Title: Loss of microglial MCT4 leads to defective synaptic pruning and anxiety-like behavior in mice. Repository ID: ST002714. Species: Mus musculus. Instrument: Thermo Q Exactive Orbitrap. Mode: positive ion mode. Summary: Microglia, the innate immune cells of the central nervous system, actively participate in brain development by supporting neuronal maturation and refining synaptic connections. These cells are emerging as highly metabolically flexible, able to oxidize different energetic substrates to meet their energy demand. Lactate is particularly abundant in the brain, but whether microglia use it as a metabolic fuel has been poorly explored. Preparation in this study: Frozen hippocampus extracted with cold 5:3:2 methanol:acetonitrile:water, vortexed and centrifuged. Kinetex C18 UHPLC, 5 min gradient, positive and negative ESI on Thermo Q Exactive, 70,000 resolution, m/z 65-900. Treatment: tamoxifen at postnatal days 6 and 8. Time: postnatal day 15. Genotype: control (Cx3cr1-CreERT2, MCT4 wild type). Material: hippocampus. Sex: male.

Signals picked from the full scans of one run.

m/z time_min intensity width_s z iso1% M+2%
300.278 3.85 2.4e5 4 - - -
212.986 3.85 1.4e5 2 - - -
122.964 3.86 2.2e5 2 - - -
139.012 3.86 2.0e5 5 - - -
176.953 3.86 1.5e5 3 - - -
116.524 3.86 7.1e5 6 - - -
189.490 3.86 3.1e5 6 - - -
168.999 3.86 2.7e5 9 - - -
310.855 3.86 2.2e5 3 - - -
202.509 3.86 2.1e5 2 - - -
156.985 3.86 1.9e5 5 - - -
125.530 3.86 1.9e5 11 - - -
173.956 3.86 1.6e5 3 - - -
198.011 3.86 1.6e5 4 - - -
171.519 3.86 1.5e5 2 - - -
159.990 3.86 1.1e5 4 - - -
145.035 3.87 4.9e5 21 - - -
95.060 3.87 2.0e5 8 - - -
157.029 3.87 1.9e5 10 - - -
148.061 3.87 1.8e5 3 - - -
143.061 3.87 1.8e5 6 - - -
193.989 3.87 1.6e5 9 - - -
221.994 3.87 1.2e5 13 - - -
115.522 3.87 9.7e4 3 - - -
200.019 3.87 9.3e4 3 - - -
282.131 3.87 2.2e5 4 - - -
113.036 3.87 1.9e5 5 - - -
300.529 3.87 1.6e5 4 - - -
166.004 3.87 1.3e5 6 - - -
129.525 3.87 7.1e4 2 - - -
354.932 3.88 1.2e5 9 - - -
98.515 3.88 1.2e5 3 - - -
116.107 3.88 1.0e5 14 - - -
133.033 3.89 2.8e5 2 - - -
139.024 3.89 1.5e5 5 - - -
150.506 3.89 9.1e4 5 - - -
182.977 3.90 2.0e5 10 - - -
130.492 3.90 1.7e5 10 - - -
468.308 3.90 1.5e5 5 - - -
113.960 3.90 1.4e5 3 - - -
165.994 3.90 1.1e5 12 - - -
131.024 3.90 1.1e5 2 - - -
325.921 3.90 1.1e5 3 - - -
77.999 3.92 4.7e5 14 - - -
113.960 3.92 1.1e5 3 - - -
117.066 3.92 1.1e5 3 - - -
200.033 3.93 1.9e5 10 - - -
139.012 3.93 1.6e5 12 - - -
169.002 3.93 7.0e4 2 - - -
91.006 3.94 5.1e5 6 - - -
133.033 3.94 2.1e5 8 - - -
193.974 3.94 1.0e5 4 - - -
330.916 3.94 8.5e4 1 - - -
132.004 3.94 8.0e4 2 - - -
154.985 3.95 6.6e5 2 - - -
115.964 3.95 4.0e5 6 - - -
296.971 3.95 1.2e5 13 - - -
213.147 3.95 1.1e5 5 - - -
119.014 3.95 2.5e5 13 - - -
137.038 3.95 1.1e5 2 - - -
138.990 3.95 8.8e4 3 - - -
183.986 3.99 2.7e5 4 - - -
294.000 3.99 1.4e5 11 - - -
138.989 3.99 1.2e5 13 - - -
196.039 3.99 1.2e5 13 - - -
97.076 3.99 8.3e4 3 - - -
107.518 3.99 9.7e4 3 - - -
330.916 3.99 9.1e4 2 - - -
291.998 3.99 8.5e4 6 - - -
247.965 3.99 7.4e4 3 - - -
196.026 3.99 5.9e4 4 - - -
119.037 4.00 1.5e5 11 - - -
159.006 4.00 1.0e5 16 - - -
275.960 4.00 1.3e5 21 - - -
117.066 4.00 1.2e5 11 - - -
194.118 4.01 2.1e5 13 - - -
182.962 4.01 1.1e5 4 - - -
122.964 4.01 8.0e4 4 - - -
184.485 4.01 7.5e4 4 - - -
85.067 4.01 6.9e4 5 - - -
112.520 4.03 2.8e5 1 - - -
113.960 4.03 1.1e5 9 - - -
98.961 4.03 1.0e5 8 - - -
124.041 4.03 9.1e4 4 - - -
184.990 4.03 7.0e4 8 - - -
193.007 4.03 6.8e4 4 - - -
230.962 4.03 8.1e4 4 - - -
90.507 4.04 6.2e5 2 - - -
115.964 4.04 3.4e5 2 - - -
172.038 4.04 9.7e4 14 - - -
156.984 4.04 6.5e4 7 - - -
155.005 4.04 6.3e4 3 - - -
83.058 4.04 5.0e5 3 - - -
124.041 4.04 1.0e5 3 - - -
156.508 4.05 6.7e4 4 - - -
84.081 4.05 6.5e4 4 - - -
111.522 4.05 5.8e5 8 - - -
88.509 4.06 6.8e5 3 - - -
183.982 4.06 8.0e4 2 - - -
307.083 4.07 8.3e4 10 - - -
331.915 4.07 7.8e4 15 - - -
107.518 4.07 6.3e4 1 - - -
115.964 4.08 3.4e5 3 - - -
113.517 4.08 1.5e5 4 - - -
211.004 4.08 8.6e4 8 - - -
197.013 4.08 5.1e4 4 - - -
96.961 4.08 3.2e5 15 - - -
182.977 4.08 1.4e5 8 - - -
109.989 4.08 8.2e4 6 - - -
85.067 4.08 6.8e4 2 - - -
67.996 4.08 6.8e4 8 - - -
134.045 4.08 5.6e4 6 - - -
146.165 4.08 5.6e4 4 - - -
87.004 4.08 4.3e4 3 - - -
82.022 4.09 3.2e5 1 - - -
94.547 4.09 1.4e5 6 - - -
348.071 4.09 1.3e5 16 - - -
364.065 4.09 1.0e5 10 - - -
161.050 4.09 9.0e4 9 - - -
188.458 4.09 7.9e4 8 - - -
354.932 4.09 7.3e4 5 - - -
203.223 4.09 7.0e4 3 - - -
279.954 4.09 6.3e4 10 - - -
100.033 4.09 6.2e4 2 - - -
128.071 4.09 5.6e4 3 - - -
99.514 4.09 5.6e4 5 - - -
138.496 4.09 4.3e5 12 - - -
304.892 4.09 3.6e5 13 - - -
212.012 4.09 3.3e5 20 - - -
209.946 4.09 2.8e5 12 - - -
200.991 4.09 2.8e5 11 - - -
72.937 4.09 2.7e5 6 - - -
132.035 4.09 1.6e5 3 - - -
127.023 4.09 1.2e5 3 - - -
104.532 4.09 1.1e5 3 - - -
303.058 4.09 1.1e5 10 - - -
126.537 4.09 1.0e5 8 - - -
179.991 4.09 1.0e5 15 - - -
201.992 4.09 1.0e5 13 - - -
94.065 4.09 9.4e4 13 - - -
97.076 4.09 9.4e4 8 - - -
114.517 4.09 9.3e4 1 - - -
200.985 4.09 8.6e4 3 - - -
127.076 4.09 7.3e4 3 - - -
236.957 4.09 6.9e4 12 - - -
110.034 4.09 6.8e4 5 - - -
196.994 4.09 6.6e4 12 - - -
300.920 4.09 6.6e4 5 - - -
130.050 4.09 6.1e4 4 - - -
168.994 4.09 6.1e4 6 - - -
77.043 4.09 6.0e4 5 - - -
140.011 4.10 4.2e5 15 - - -
147.971 4.10 2.2e5 10 - - -
130.509 4.10 2.1e5 15 - - -
182.994 4.10 1.7e5 10 - - -
139.024 4.10 1.3e5 4 - - -
111.537 4.10 1.0e5 5 - - -
168.010 4.10 1.0e5 10 - - -
155.013 4.10 9.5e4 8 - - -
103.532 4.10 9.5e4 9 - - -
98.515 4.10 9.3e4 4 - - -
232.961 4.10 8.1e4 11 - - -
221.017 4.10 7.1e4 13 - - -
168.484 4.10 2.1e5 8 - - -
193.974 4.10 2.1e5 10 - - -
189.980 4.10 1.6e5 15 - - -
225.987 4.10 1.5e5 9 - - -
260.011 4.10 1.3e5 8 - - -
170.981 4.10 1.1e5 5 - - -
167.020 4.10 9.0e4 4 - - -
126.990 4.10 8.5e4 10 - - -
536.165 4.10 8.2e4 4 - - -
112.956 4.10 7.8e4 9 - - -
242.983 4.10 7.8e4 10 - - -
123.545 4.10 7.6e4 5 - - -
294.863 4.10 7.6e4 8 - - -
329.918 4.10 7.1e4 5 - - -
247.965 4.10 6.3e4 6 - - -
124.040 4.10 6.1e4 24 - - -
404.816 4.10 5.9e4 9 - - -
118.065 4.10 5.8e4 9 - - -
126.006 4.11 8.5e4 8 - - -
325.921 4.11 5.7e4 12 - - -
172.994 4.11 4.7e4 4 - - -
162.998 4.11 2.6e5 17 - - -
199.992 4.11 2.4e5 9 - - -
112.520 4.11 2.3e5 3 - - -
110.031 4.11 8.3e4 5 - - -
191.978 4.11 8.2e4 12 - - -
250.972 4.11 5.1e4 2 - - -
112.037 4.11 4.8e4 3 - - -
214.004 4.12 3.9e5 13 - - -
190.993 4.12 2.2e5 15 - - -
126.956 4.12 1.9e5 10 - - -
144.043 4.12 1.9e5 21 - - -
184.961 4.12 1.3e5 15 - - -
339.904 4.12 1.1e5 17 - - -
110.008 4.12 7.0e4 5 - - -
391.284 4.12 6.0e4 3 - - -
104.107 4.12 5.1e4 3 - - -
122.964 4.12 4.6e4 2 - - -
110.016 4.12 4.9e5 5 - - -
299.913 4.12 2.2e5 10 - - -
124.041 4.12 7.3e4 7 - - -
129.952 4.12 6.6e4 10 - - -
291.998 4.12 5.5e4 4 - - -
301.951 4.12 4.8e4 4 - - -
127.967 4.13 2.3e5 13 - - -
103.955 4.13 1.1e5 13 - - -
170.469 4.13 6.9e4 7 - - -
102.030 4.14 2.4e5 3 - - -
187.960 4.14 7.2e4 16 - - -
131.011 4.14 4.4e4 2 - - -
197.993 4.14 4.1e5 13 - - -
82.022 4.15 3.1e5 18 - - -
255.944 4.15 1.1e5 9 - - -
124.059 4.15 8.2e4 10 - - -
102.066 4.15 7.1e4 5 - - -
176.499 4.15 6.4e4 3 - - -
133.993 4.15 6.0e4 3 - - -
115.016 4.15 5.0e4 3 - - -
218.984 4.15 6.5e5 17 - - -
156.966 4.15 2.9e5 25 - - -
217.999 4.15 2.0e5 8 - - -
260.924 4.15 1.4e5 11 - - -
113.960 4.15 1.1e5 3 - - -
173.078 4.15 6.1e4 14 - - -
192.056 4.15 6.0e4 9 - - -
82.519 4.15 5.7e4 6 - - -
275.889 4.15 5.3e4 11 - - -
159.988 4.15 5.1e4 4 - - -
292.999 4.15 4.8e4 3 - - -
236.939 4.16 6.1e5 20 - - -
277.965 4.16 3.7e5 10 - - -
210.933 4.16 1.3e5 9 - - -
316.914 4.16 9.1e4 12 - - -
241.999 4.16 8.3e4 11 - - -
215.983 4.16 6.8e4 11 - - -
211.968 4.16 6.6e4 12 - - -
132.004 4.16 6.4e4 6 - - -
275.938 4.16 6.1e4 2 - - -
180.159 4.16 5.5e4 7 - - -
318.908 4.16 4.8e4 5 - - -
174.957 4.16 3.6e4 2 - - -
88.509 4.16 5.1e5 4 - - -
170.981 4.16 1.2e5 8 - - -
109.026 4.16 7.5e4 5 - - -
103.034 4.16 6.7e4 5 - - -
114.055 4.16 5.4e4 8 - - -
114.558 4.16 5.1e4 3 - - -
109.989 4.17 9.7e4 4 - - -
184.485 4.17 8.4e4 7 - - -
235.960 4.17 6.5e4 2 - - -
113.107 4.17 5.3e4 3 - - -
158.992 4.17 4.2e4 2 - - -
70.013 4.17 4.0e5 14 - - -
169.998 4.17 2.0e5 12 - - -
249.970 4.17 1.9e5 10 - - -
288.919 4.17 1.9e5 12 - - -
117.935 4.17 9.0e4 20 - - -
155.002 4.17 8.3e4 10 - - -
135.003 4.17 5.7e4 4 - - -
366.897 4.17 5.3e4 3 - - -
258.983 4.17 4.7e4 5 - - -
160.965 4.17 4.5e4 4 - - -
189.959 4.17 3.7e4 3 - - -
115.964 4.18 3.4e5 3 - - -
159.965 4.18 1.3e5 14 - - -
172.997 4.18 1.2e5 12 - - -
173.957 4.18 4.7e4 8 - - -
110.009 4.19 6.3e4 4 - - -
112.520 4.20 1.5e5 6 - - -
208.944 4.20 8.1e4 16 - - -
70.065 4.20 5.1e4 8 - - -
354.932 4.20 5.0e4 3 - - -
131.011 4.20 4.6e4 5 - - -
140.983 4.20 3.9e4 3 - - -
88.509 4.20 4.4e5 3 - - -
231.971 4.20 6.4e4 12 - - -
181.029 4.20 4.8e4 4 - - -
190.988 4.20 4.1e4 7 - - -
209.970 4.21 1.4e5 9 - - -
251.959 4.21 5.2e4 6 - - -
137.096 4.21 5.0e4 10 - - -
388.844 4.21 4.4e4 2 - - -
153.128 4.21 4.0e4 14 - - -
136.076 4.21 3.2e4 3 - - -
68.993 4.21 5.0e5 2 - - -
154.985 4.21 2.9e5 7 - - -
238.928 4.21 1.7e5 15 - - -
204.967 4.21 1.5e5 27 - - -
183.986 4.21 1.4e5 2 - - -
303.884 4.21 1.0e5 6 - - -
167.006 4.21 7.2e4 5 - - -
190.004 4.21 5.5e4 7 - - -
371.037 4.21 5.3e4 2 - - -
135.003 4.21 5.1e4 4 - - -
235.031 4.21 4.2e4 3 - - -
201.973 4.21 4.0e4 5 - - -
172.993 4.22 3.9e4 2 - - -
83.038 4.23 4.1e4 3 - - -
68.993 4.24 4.3e5 2 - - -
138.988 4.24 5.0e4 2 - - -
181.123 4.24 4.5e4 4 - - -
88.509 4.25 4.6e5 9 - - -
83.063 4.25 1.8e5 2 - - -
85.076 4.25 1.1e5 2 - - -
201.973 4.25 4.5e4 11 - - -
194.975 4.25 4.1e4 4 - - -
124.041 4.25 4.1e4 4 - - -
417.847 4.25 3.9e4 6 - - -
181.029 4.25 3.7e4 4 - - -
100.112 4.25 3.3e4 3 - - -
208.191 4.26 1.0e5 2 - - -
174.977 4.26 5.9e4 18 - - -
188.458 4.26 5.2e4 13 - - -
127.972 4.26 4.1e4 19 - - -
223.963 4.26 3.9e4 2 - - -
139.048 4.26 3.8e4 2 - - -
131.976 4.26 6.3e4 2 - - -
183.982 4.26 4.4e4 3 - - -
326.874 4.26 4.4e4 4 - - -
222.504 4.26 4.3e4 3 - - -
227.128 4.26 3.6e4 2 - - -
142.991 4.26 3.5e4 6 - - -
213.185 4.26 3.3e4 2 - - -
251.959 4.26 3.0e4 3 - - -
101.509 4.27 3.4e4 3 - - -
110.017 4.28 2.4e5 9 - - -
100.039 4.28 4.0e4 36 - - -
110.029 4.29 3.7e4 5 - - -
142.978 4.29 5.3e4 4 - - -
230.982 4.29 3.7e4 3 - - -
140.982 4.29 3.4e4 3 - - -
97.040 4.30 3.0e4 6 - - -
289.927 4.31 9.2e4 2 - - -
112.021 4.31 8.8e4 6 - - -
118.032 4.31 4.1e4 25 - - -
160.965 4.31 3.7e4 3 - - -
102.039 4.31 3.3e4 2 - - -
138.055 4.31 3.2e4 4 - - -
100.025 4.31 3.0e4 4 - - -
111.023 4.31 1.1e5 4 - - -
112.520 4.31 6.9e4 3 - - -
124.087 4.31 5.2e4 12 - - -
145.000 4.31 5.0e4 6 - - -
203.223 4.31 3.8e4 6 - - -
323.888 4.31 3.0e4 3 - - -
102.038 4.32 1.8e5 6 - - -
236.957 4.32 5.0e4 11 - - -
195.138 4.32 4.3e4 4 - - -
318.908 4.32 4.0e4 15 - - -
129.953 4.32 3.7e4 9 - - -
274.901 4.32 3.4e4 5 - - -
110.009 4.32 3.3e4 1 - - -
77.001 4.32 2.8e4 4 - - -
112.520 4.33 7.6e4 4 - - -
97.065 4.33 4.9e4 3 - - -
144.024 4.33 3.8e4 4 - - -
199.133 4.34 2.9e4 4 - - -
215.983 4.35 6.5e4 4 - - -
227.128 4.35 3.7e4 6 - - -
115.979 4.35 3.5e4 4 - - -
211.132 4.35 3.4e4 10 - - -
119.957 4.35 3.1e4 8 - - -
193.974 4.35 1.5e5 4 - - -
182.977 4.35 1.0e5 5 - - -
183.982 4.35 4.0e4 2 - - -
167.006 4.35 4.0e4 2 - - -
111.055 4.35 3.8e4 3 - - -
170.961 4.35 3.7e4 3 - - -
100.513 4.35 3.6e4 8 - - -
243.026 4.35 3.3e4 5 - - -
151.076 4.35 3.3e4 3 - - -
182.996 4.36 3.1e4 6 - - -
111.024 4.36 9.7e4 5 - - -
184.486 4.36 3.8e4 3 - - -
224.989 4.36 3.8e4 7 - - -
143.107 4.36 3.7e4 7 - - -
183.986 4.37 8.7e4 2 - - -
129.066 4.37 4.1e4 5 - - -
125.972 4.37 3.3e4 3 - - -
131.082 4.37 3.3e4 3 - - -
100.033 4.38 2.0e5 12 - - -
100.029 4.38 3.4e4 3 - - -
116.107 4.38 3.1e4 10 - - -
98.060 4.38 3.1e4 3 - - -
113.968 4.38 9.6e4 23 - - -
101.509 4.38 6.7e4 9 - - -
94.521 4.38 4.8e4 3 - - -
302.897 4.38 3.6e4 3 - - -
102.038 4.39 1.3e5 8 - - -
165.994 4.39 3.1e4 3 - - -
183.982 4.40 4.1e4 9 - - -
82.019 4.40 3.8e4 6 - - -
78.500 4.40 2.8e4 2 - - -
90.523 4.41 8.3e4 9 - - -
132.066 4.41 3.8e4 31 - - -
173.079 4.41 4.8e4 6 - - -
253.910 4.41 4.0e4 8 - - -
